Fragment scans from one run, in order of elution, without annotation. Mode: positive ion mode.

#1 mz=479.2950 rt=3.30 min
mass|Relative
84.0507|23
86.1032|29
102.0638|16
110.0791|32
115.0967|64
120.0915|38
121.0933|17
126.0645|13
129.1134|45
130.0754|18
141.1118|15
143.1330|13
155.0965|21
156.1167|13
181.1116|73
182.1162|16
183.1237|14
183.1669|34
189.1001|13
198.1409|53
199.1269|13
209.1107|100
211.1591|19
217.1373|72
218.1380|20
226.1377|79
227.1401|14
270.1624|16
296.1834|28
305.1783|13
306.1707|20
314.1964|88
323.1618|18
323.1983|32
434.2429|15
436.2914|15

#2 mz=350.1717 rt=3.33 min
mass|Relative
84.0843|11
86.1011|8
103.0595|6
107.0538|7
107.8618|5
108.0766|5
110.0771|13
112.0938|6
112.1212|6
120.0890|25
127.0903|7
129.1085|13
130.0730|100
131.0775|12
132.0873|6
136.0856|6
142.0711|6
150.0407|5
150.0992|5
156.1058|5
170.0714|8
171.1565|5
181.0817|6
185.1204|10
187.0999|7
191.0956|6
191.1300|6
192.0645|5
204.0901|7
225.1132|5
239.1289|6
246.2144|6
251.1519|5
267.2002|5
271.1186|5
348.1379|6

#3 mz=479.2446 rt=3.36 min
mass|Relative
84.0425|37
84.0793|37
86.0928|26
102.0534|20
115.0843|43
120.0780|100
126.0519|20
127.0844|20
129.0994|67
130.0585|21
155.0785|21
155.1153|31
169.0940|40
169.1273|23
181.0954|77
183.1443|28
184.1142|25
187.1058|27
188.1046|18
195.1104|27
198.1228|27
199.1033|19
201.1203|42
209.0896|75
217.1146|82
226.1130|95
227.0965|24
227.1169|19
293.0766|29
296.1549|26
303.1608|22
306.1359|40
314.1649|93
315.1693|18
323.1663|19
436.2551|27

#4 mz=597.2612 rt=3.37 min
mass|Relative
84.0741|5
86.0895|5
102.0466|7
103.0458|5
120.0716|100
121.0747|11
129.0925|34
130.0939|6
162.0794|8
171.1361|5
175.0571|5
183.1342|4
199.1288|5
201.1094|5
203.0504|11
207.0969|21
217.0739|5
229.1015|7
235.0884|8
240.1163|24
241.1175|7
245.0588|18
258.1243|10
332.0861|17
344.1180|9
350.1072|9
357.1834|5
371.1980|6
388.2241|6
431.1423|12
451.1459|4
470.2593|6
479.1406|8
517.2586|8
578.2006|6

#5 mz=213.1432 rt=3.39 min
mass|Relative
81.0729|6
82.0585|7
84.0762|11
85.0333|7
86.0907|8
97.0596|6
98.0888|27
99.0873|7
100.0672|28
105.0331|7
111.0473|6
112.0699|6
112.9787|6
113.0267|20
114.0814|25
115.0303|9
116.0847|6
121.0193|7
126.0848|11
133.0956|8
140.0398|12
140.1324|100
141.0503|6
154.0642|9
168.1227|21
183.1355|7
185.0568|8
185.1508|13
186.1570|10
187.1074|7
193.0714|10
194.0832|6
195.0740|19
196.0841|10
211.1316|10
213.1423|10

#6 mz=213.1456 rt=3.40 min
mass|Relative
82.0591|8
83.0561|8
84.0750|22
86.0892|26
91.0479|11
94.0484|10
96.0796|9
98.0538|9
98.0877|24
100.0662|25
103.0512|10
105.9915|10
110.0511|10
110.9894|8
113.0294|31
114.0332|13
114.0832|32
120.0729|10
130.0622|9
140.0367|9
140.1339|100
141.1353|20
147.0387|12
167.0494|12
168.0527|11
168.1288|25
168.1667|8
169.0654|13
170.0847|9
182.0826|14
185.1513|14
189.9227|9
193.0659|10
194.0771|18
195.0760|13
196.0851|25

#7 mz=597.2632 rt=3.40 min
mass|Relative
84.0749|12
86.0898|18
103.0463|13
110.0647|12
120.0720|100
121.0755|14
129.0936|58
143.0733|16
157.1233|9
169.1211|11
171.0631|12
171.1362|12
173.0757|9
183.1353|13
185.1526|10
189.0758|15
197.1155|9
199.1305|13
203.0535|20
207.0993|38
212.1173|9
217.0665|13
229.0993|11
229.1369|13
230.1227|14
235.0940|18
240.1178|26
245.0593|24
271.0407|18
291.1547|9
332.0899|13
344.1209|12
350.1108|14
431.1508|10
470.2588|10
517.2605|11

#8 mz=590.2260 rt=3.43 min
mass|Relative
129.0903|6
140.0578|2
141.0894|2
154.0698|3
155.0692|2
169.1178|5
171.0611|4
226.0990|2
235.0486|2
237.0997|19
238.1018|3
263.0396|6
350.1729|36
351.1761|7
352.1792|3
360.0823|3
378.0924|16
379.0952|3
431.1479|8
459.1417|4
477.1519|52
478.1538|14
479.1529|3
493.1159|2
590.2255|100

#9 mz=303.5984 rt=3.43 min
mass|Relative
84.0362|47
121.9785|27
126.0152|21
130.0393|23
136.0676|23
139.9893|100
151.1105|23
155.9958|25
156.0194|30
157.9972|66
172.0483|26
174.0509|26
176.0039|30
177.9626|36
178.0419|40
182.0653|27
188.0410|26
199.0222|25
207.0614|23
211.1647|25
219.1272|25
223.0179|72
241.0288|58
241.0700|23
243.0812|53
251.0102|53
265.0205|29
269.0193|65
271.0724|25
279.0036|22
282.0489|26
283.0342|39
286.0540|33
287.0284|64
288.0294|23
289.0827|30

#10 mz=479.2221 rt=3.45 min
mass|Relative
120.0737|57
121.0763|7
129.0952|7
130.0572|4
189.0924|6
217.1422|15
218.0700|7
235.0945|100
236.0983|12
263.0875|28
264.0903|5

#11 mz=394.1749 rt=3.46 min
mass|Relative
103.0465|5
120.0737|100
121.0768|8
130.0579|9
166.0759|5
176.0598|7
184.0854|5
189.0916|9
201.1122|11
218.0692|9
235.0943|41
236.0971|6

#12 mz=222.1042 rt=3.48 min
mass|Relative
103.0502|23
120.0764|100
121.0801|10

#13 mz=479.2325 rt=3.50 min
mass|Relative
84.0767|22
86.0936|31
110.0667|51
115.0847|18
120.0752|100
127.0827|25
129.0983|68
130.0598|23
132.0982|18
141.0970|28
144.0725|18
159.0850|53
169.0913|21
171.0723|22
173.1221|22
184.0982|25
185.0511|18
186.1152|29
187.0623|26
187.0735|24
187.1332|19
197.1228|37
200.1356|39
213.1277|17
217.0912|18
225.1618|33
226.1095|27
230.1104|19
235.0998|73
236.1019|22
243.1261|21
251.1369|19
253.1606|20
258.1403|19
286.1255|18
463.2257|19

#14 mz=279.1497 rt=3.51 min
mass|Relative
84.0370|14
86.0907|54
91.0476|40
98.0909|8
98.9986|8
103.0470|26
104.0507|8
110.0612|10
120.0716|89
121.0749|17
130.0575|15
131.0375|16
132.0685|12
144.0308|9
144.0686|12
146.0487|17
147.0785|10
148.0911|8
149.0118|12
158.0476|19
158.0877|16
160.0754|8
166.0759|11
175.0726|48
185.0933|12
186.0779|25
191.1075|8
191.9190|8
201.0845|9
203.1035|35
210.1011|10
218.0946|14
231.0959|100
232.1000|17
233.1202|9
261.0521|9

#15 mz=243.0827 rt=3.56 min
mass|Relative
84.0796|11
95.1182|11
102.0451|10
116.0462|10
117.0397|10
118.0615|22
119.0245|9
123.0573|10
128.0474|9
137.0374|9
141.0244|13
145.0716|14
146.0631|9
149.1189|10
151.1161|9
153.0586|16
157.0612|25
170.0660|54
171.0705|16
172.0845|75
173.0658|9
173.0891|28
182.0766|16
195.0891|26
196.0910|9
197.0621|11
198.0597|100
199.0652|24
200.0784|11
215.0785|20
216.0713|47
216.1131|9
217.0788|9
225.0497|10
241.1729|12
243.0849|34

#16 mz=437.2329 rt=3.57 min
mass|Relative
84.0788|29
86.0943|18
103.0525|10
114.0861|11
120.0779|95
127.0459|10
128.0855|10
128.1029|10
129.0988|100
130.1033|22
136.0711|9
152.1428|9
153.1045|11
155.0817|13
167.0782|10
173.0498|12
173.1243|9
183.1430|12
185.1609|14
186.1201|12
194.1162|12
195.1112|10
200.0651|10
205.0908|10
226.1126|11
227.1002|11
244.1269|12
259.0994|11
261.1404|9
272.1216|12
276.1626|9
315.1746|10
370.1620|12
389.2340|14
398.1516|10
435.1493|10

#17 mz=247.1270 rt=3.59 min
mass|Relative
85.0339|8
91.0473|10
103.0463|23
105.0624|11
113.0260|19
115.0455|4
117.0596|14
119.0639|7
120.0723|100
121.0769|12
129.0613|9
130.0549|8
156.0779|10
157.0884|7
159.0921|8
174.1165|55
175.1194|11
184.0921|5
219.1319|5

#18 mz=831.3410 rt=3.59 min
mass|Relative
86.0901|41
102.0470|41
104.0440|26
120.0724|31
129.0921|72
130.0400|44
136.0670|23
148.0500|62
155.0699|29
159.0638|23
169.1176|22
171.0640|41
187.0951|34
199.1667|24
211.0805|32
226.1054|43
229.1381|28
231.0446|34
243.1250|31
261.1276|100
262.1301|21
295.1069|27
325.1678|23
329.1278|24
343.1417|22
356.1967|21
360.0818|29
489.1104|29
602.1869|25
643.2608|21
644.7531|21
645.2368|21
701.2716|31
800.3724|23
801.3796|22
829.3952|25

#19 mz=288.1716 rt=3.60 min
mass|Relative
83.0006|8
86.0132|10
86.0906|47
86.9634|9
99.0364|9
110.0886|8
112.0411|9
113.0724|8
120.0713|29
121.0528|9
121.0769|9
129.0927|100
130.0553|19
142.0530|9
145.0375|8
146.0514|14
149.0970|11
155.1057|15
158.8866|8
159.0319|10
159.0789|8
161.0967|8
169.1192|9
174.1198|16
185.0272|11
185.0467|8
195.0689|8
202.1063|13
212.1857|12
214.0792|9
222.8878|9
227.0260|9
236.1249|8
276.0900|12
283.0553|11
283.1122|8

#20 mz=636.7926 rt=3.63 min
mass|Relative
84.0377|16
84.0740|27
86.0914|45
102.0468|44
110.0627|17
120.0695|21
129.0936|58
130.0410|19
141.0917|30
148.0491|44
155.1077|16
159.0796|18
169.1199|17
171.0998|21
183.0992|35
187.0552|18
200.1264|20
201.1099|34
211.0935|28
213.0731|16
217.1192|16
226.1041|24
228.1175|44
228.1533|16
229.1062|21
230.0615|30
241.0632|40
242.0640|17
243.1175|19
259.0746|66
326.1118|20
343.1377|100
344.1390|28
411.1960|27
412.1962|16
456.2137|18

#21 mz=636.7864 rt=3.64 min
mass|Relative
84.0372|35
84.0730|38
86.0902|61
102.0454|45
110.0622|33
120.0720|45
129.0581|41
129.0921|100
148.0478|61
155.0695|33
171.0656|37
183.1390|58
186.1072|28
187.0608|29
189.0741|33
195.0597|25
199.0896|28
200.1250|49
201.1103|26
211.1254|34
212.1234|29
218.1116|25
226.0992|47
228.1187|38
228.1557|27
229.1048|30
241.0641|47
259.0726|81
279.0829|25
292.1120|27
339.1713|26
343.1369|98
344.1353|28
345.1304|25
442.1935|29
470.2656|26

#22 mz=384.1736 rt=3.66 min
mass|Relative
84.0772|8
103.0461|8
120.0698|35
129.0917|9
130.0577|11
132.0333|12
132.0915|9
136.0644|12
168.0636|11
169.0712|9
169.1177|10
170.0494|13
175.0996|11
178.1071|30
179.1078|10
183.1357|20
195.0746|10
197.1078|12
205.1160|100
211.0257|10
219.1093|9
222.0693|9
223.1279|9
224.0954|9
228.0953|10
236.0863|8
241.0479|8
248.1141|9
292.0777|11
293.1391|9
298.9898|8
301.1346|16
310.0831|10
320.1183|11
331.1844|13
346.0992|9

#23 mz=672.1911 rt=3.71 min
mass|Relative
84.0384|14
86.0857|18
101.0944|12
102.0407|16
115.0716|26
120.0654|100
129.0484|15
129.0870|44
136.0597|16
143.0648|17
148.0378|15
159.0725|14
166.0663|13
171.0552|12
183.0915|12
183.1285|20
185.1396|15
191.0947|44
199.0846|70
201.1004|12
205.0558|15
227.0751|51
230.0483|31
240.1043|19
242.1184|18
284.0837|12
286.1056|12
340.1414|14
413.0939|18
456.1822|13
528.1068|13
563.1558|23
563.6535|45
564.1518|16
592.1801|12
658.1397|16

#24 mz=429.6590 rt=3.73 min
mass|Relative
86.0871|46
113.0561|54
114.0788|32
115.0749|37
116.0589|37
120.0664|75
129.0882|77
130.0482|33
136.0612|67
155.1019|37
156.0586|37
166.0781|46
169.0804|35
170.0401|41
178.0670|34
179.1001|29
183.1298|39
187.0947|39
189.1030|30
211.0603|44
222.0636|31
230.0924|41
237.0949|31
253.0695|30
257.0382|37
266.0861|44
278.1261|33
281.1280|62
285.0855|31
301.1227|100
302.1201|31
322.1256|36
337.1368|54
373.1274|33
375.7916|33
381.1319|50

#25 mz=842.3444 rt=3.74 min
mass|Relative
120.0683|15
129.0871|33
143.0627|11
143.1016|12
155.0641|27
157.0421|15
169.0813|10
169.1159|14
171.0593|25
181.0768|10
185.0357|10
186.0998|14
189.0642|22
195.0937|10
201.0989|14
203.0854|10
204.0613|11
207.0880|15
211.0853|15
217.1124|13
229.0689|10
244.1069|15
245.0558|11
245.0840|18
268.0970|15
282.1543|11
286.1182|11
316.1182|13
323.1320|10
332.0767|11
386.1765|11
696.2906|12
745.3143|12
764.3040|13
822.2673|11
842.3466|100

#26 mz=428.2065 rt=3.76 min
mass|Relative
83.0537|8
84.0385|8
89.0542|8
102.0448|8
105.0659|8
108.0784|8
110.0642|19
120.0743|14
127.0791|8
129.0940|30
130.0471|11
136.0681|11
139.0788|12
159.0786|10
161.0598|10
187.0789|8
191.1548|10
198.0877|9
203.1075|8
207.0461|8
211.1366|11
222.1499|9
226.1401|11
244.0788|9
251.1209|9
258.1139|9
264.1166|8
280.1475|12
285.1328|12
299.1399|10
332.1626|9
344.1429|9
412.1611|11
412.1989|9
425.1975|11
428.2061|100

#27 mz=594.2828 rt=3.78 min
mass|Relative
86.0909|21
104.0481|17
110.0656|16
115.0823|51
120.0753|39
129.0967|53
136.0700|20
143.0738|14
150.0505|30
171.1055|19
173.1226|23
181.0900|35
183.1414|22
195.1019|13
198.1142|13
199.0981|20
201.1142|15
209.0835|53
211.1396|13
226.1093|100
227.1074|17
249.1165|15
278.1362|25
280.1562|15
296.1489|24
306.1325|23
323.1610|50
323.1931|15
367.2112|13
395.2110|18
406.1913|14
434.1843|44
436.2339|14
544.2542|34
545.2681|13
546.2654|13

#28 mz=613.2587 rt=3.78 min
mass|Relative
84.0779|19
86.0912|24
102.0500|22
110.0648|30
120.0751|65
126.0457|18
129.0960|72
136.0712|25
147.1054|20
169.1336|17
173.1181|27
181.0873|31
186.1181|17
209.0846|39
217.0884|20
267.1408|17
328.1458|24
351.1233|18
424.6836|20
447.6917|21
448.2000|20
453.1891|48
467.2006|21
475.2019|50
498.2080|41
502.7336|23
503.2243|26
524.7340|40
525.2405|19
525.7254|22
526.2349|30
531.2304|18
547.7406|50
548.2377|50
611.2830|25
613.2585|100

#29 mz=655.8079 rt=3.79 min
mass|Relative
84.0774|34
86.0932|54
110.0641|15
120.0758|69
129.0966|100
136.0679|19
155.0766|16
166.0795|54
171.0698|17
173.1209|16
185.1193|13
189.0795|12
199.1720|65
200.1306|13
200.1768|13
201.1163|23
214.1046|13
217.0727|19
226.1068|14
227.0980|13
227.1665|28
228.1230|24
249.1119|19
263.1249|20
264.1075|13
267.1216|41
318.1131|14
342.1874|25
343.1855|13
360.1757|36
369.0563|13
423.0611|25
441.0724|14
497.0623|27
557.0738|14
654.2522|14

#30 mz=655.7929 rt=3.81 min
mass|Relative
86.0919|7
120.0725|10
129.0934|13
136.0665|4
166.0743|8
171.1379|18
173.1201|5
189.0749|5
195.1008|4
197.1160|6
199.1309|18
199.1663|8
201.1090|4
213.1094|4
226.1016|6
263.1221|52
264.1250|5
360.1677|100
361.1702|20
459.2304|6

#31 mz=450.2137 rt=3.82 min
mass|Relative
84.0734|19
86.0906|15
91.0483|17
96.0391|13
98.0896|13
102.0451|13
110.0629|28
112.0206|11
120.0727|27
129.0927|43
130.0450|15
136.0650|15
141.0946|18
152.0671|12
154.1479|19
169.1536|11
170.0461|15
170.0839|18
181.0523|18
186.0750|13
191.0688|15
199.1682|15
200.1342|12
201.1077|13
210.1156|12
211.1316|12
227.1618|45
238.1189|12
240.1199|12
261.1289|13
268.0857|11
273.1143|13
293.1363|12
300.8839|11
426.2016|17
450.2143|100

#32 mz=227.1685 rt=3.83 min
mass|Relative
84.0423|13
86.0929|28
91.0495|10
98.0555|10
98.0910|15
107.0686|9
111.0886|15
112.9859|10
113.0293|10
114.0865|31
122.0833|10
123.9685|10
130.0121|9
134.0666|11
135.0997|17
138.0805|10
140.0520|10
140.0708|10
154.0647|12
154.1530|61
155.1578|9
156.0748|12
157.0539|10
169.9333|11
181.0831|20
182.0788|100
182.1512|33
183.0818|39
184.9631|15
185.1118|10
186.1112|13
196.0923|18
199.0932|10
199.1162|10
219.0711|10
225.1348|35

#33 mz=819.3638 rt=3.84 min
mass|Relative
86.0930|17
102.0522|14
120.0762|13
129.0988|35
136.0713|43
155.0757|19
159.0886|13
169.1276|100
170.1313|22
171.0699|15
171.1071|17
199.1037|17
201.0807|16
217.0744|22
217.1289|89
237.1153|19
245.1221|57
261.0836|29
286.1335|12
326.2001|15
332.1155|18
351.1912|27
362.1214|18
363.1294|13
375.1649|13
379.1851|19
380.1317|19
394.1681|24
445.1931|17
450.2568|14
544.2674|13
710.3113|22
710.8069|21
767.8657|15
816.9199|17
817.4191|16

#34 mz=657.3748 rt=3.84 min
mass|Relative
110.0667|5
120.0770|8
129.0991|13
136.0709|11
155.0745|10
159.0860|5
166.0807|5
167.1115|4
169.1272|8
171.1422|12
173.1234|5
195.1030|4
197.1224|7
199.1382|15
217.1256|4
226.1091|6
245.1167|5
253.1227|4
263.1313|55
264.1338|13
296.1869|6
360.1804|100
361.1823|27
459.2471|5
655.8202|4

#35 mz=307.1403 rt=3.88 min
mass|Relative
84.0389|12
84.0738|30
93.0502|12
103.0463|12
105.0624|22
106.0566|14
111.0184|11
117.0617|11
120.0713|16
123.0598|11
126.0814|43
129.0610|12
149.1022|11
155.0756|11
155.9979|17
156.0608|18
164.0749|11
175.0727|14
176.0553|100
177.0594|18
194.0616|42
195.0702|13
199.0168|14
220.0715|12
227.1619|15
245.0870|14
248.1094|15
251.1244|11
257.0624|20
263.1217|11
276.8551|11
280.7285|11
283.0481|11
290.1097|21
301.1162|15
307.1390|36

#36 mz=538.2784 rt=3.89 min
mass|Relative
84.0429|28
84.0755|21
86.0896|24
102.0475|34
120.0709|57
127.0802|18
129.0932|100
130.0396|38
130.0974|24
143.1054|17
148.0504|23
155.0653|29
169.1212|78
170.1261|25
183.1013|23
188.0588|17
197.1129|61
201.1094|20
205.0809|27
210.1432|18
226.1032|31
226.1433|17
229.1015|19
229.1404|19
231.1529|36
235.0885|25
240.1170|21
263.1203|31
286.1153|17
306.0900|18
308.1405|38
311.1474|18
326.1856|20
328.1996|26
333.0435|26
371.1794|16

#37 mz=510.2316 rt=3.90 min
mass|Relative
84.0741|22
86.0883|27
101.0630|12
102.0477|15
110.0634|11
120.0709|81
129.0919|100
130.0623|12
130.0948|21
136.0657|16
143.0688|18
159.0791|16
169.1273|12
183.0975|13
186.0726|14
186.1083|14
195.1006|13
197.1140|12
201.1117|23
207.0988|16
210.0406|12
217.1231|12
219.1332|11
226.1023|20
226.1371|39
227.0901|12
229.0969|13
240.1113|12
246.1065|11
249.1044|11
287.1111|18
328.1295|12
333.0401|21
432.2319|12
450.6537|13
452.1469|12

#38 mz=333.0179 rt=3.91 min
mass|Relative
83.0451|11
84.0742|11
93.0404|12
100.0313|10
110.0552|21
123.1093|10
124.0971|10
126.0044|9
131.0385|15
139.0206|12
140.9986|10
144.0170|10
154.0408|12
156.0579|32
156.9925|12
157.0438|11
170.0269|10
179.9843|14
186.0647|10
206.0619|15
212.0008|9
213.0773|10
214.0630|15
216.0005|10
236.0604|10
239.9673|13
246.0095|18
247.0754|13
273.0009|12
283.0901|11
285.1541|12
291.1263|12
311.0355|13
312.0411|11
331.1640|15
333.0164|100

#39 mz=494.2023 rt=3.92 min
mass|Relative
84.0298|10
110.0571|19
115.0749|16
120.0640|46
129.0843|21
130.0520|11
132.0863|13
136.0559|13
151.0767|11
157.1120|11
159.0494|12
165.0790|12
166.0646|14
169.0764|10
183.0358|11
183.0900|11
187.0457|10
190.0961|10
197.0460|9
200.1057|13
201.0937|9
216.1105|9
226.0476|9
231.0644|9
231.1055|12
235.0750|10
236.0953|11
240.0994|13
306.0773|9
333.0408|10
343.1137|10
348.9772|9
357.1251|12
361.0909|10
384.9963|10
494.2022|100

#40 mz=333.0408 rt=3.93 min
mass|Relative
86.0170|12
86.0920|10
91.0471|12
105.0612|19
108.0369|22
110.0606|16
120.0729|21
133.0713|9
141.0672|10
142.1141|10
156.0638|16
157.0670|10
159.0848|11
160.0314|11
164.0676|11
177.0361|10
185.0535|10
188.0578|9
189.0827|11
195.0747|11
203.0565|11
212.0155|15
221.0755|10
231.0154|12
234.1258|16
239.0852|10
239.9868|10
241.1058|10
248.1290|10
250.0284|11
252.0437|10
260.9728|11
276.1076|10
306.1363|9
331.1904|14
333.0375|100

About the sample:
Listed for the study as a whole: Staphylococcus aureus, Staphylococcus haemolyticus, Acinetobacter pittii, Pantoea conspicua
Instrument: maXis
Run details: extract: 50% methanol; method: C18 reversed phase, positive mode, maXis Impact; material: bacterial isolate extract
Project: Metabolome vs Metagenome Project
Accession: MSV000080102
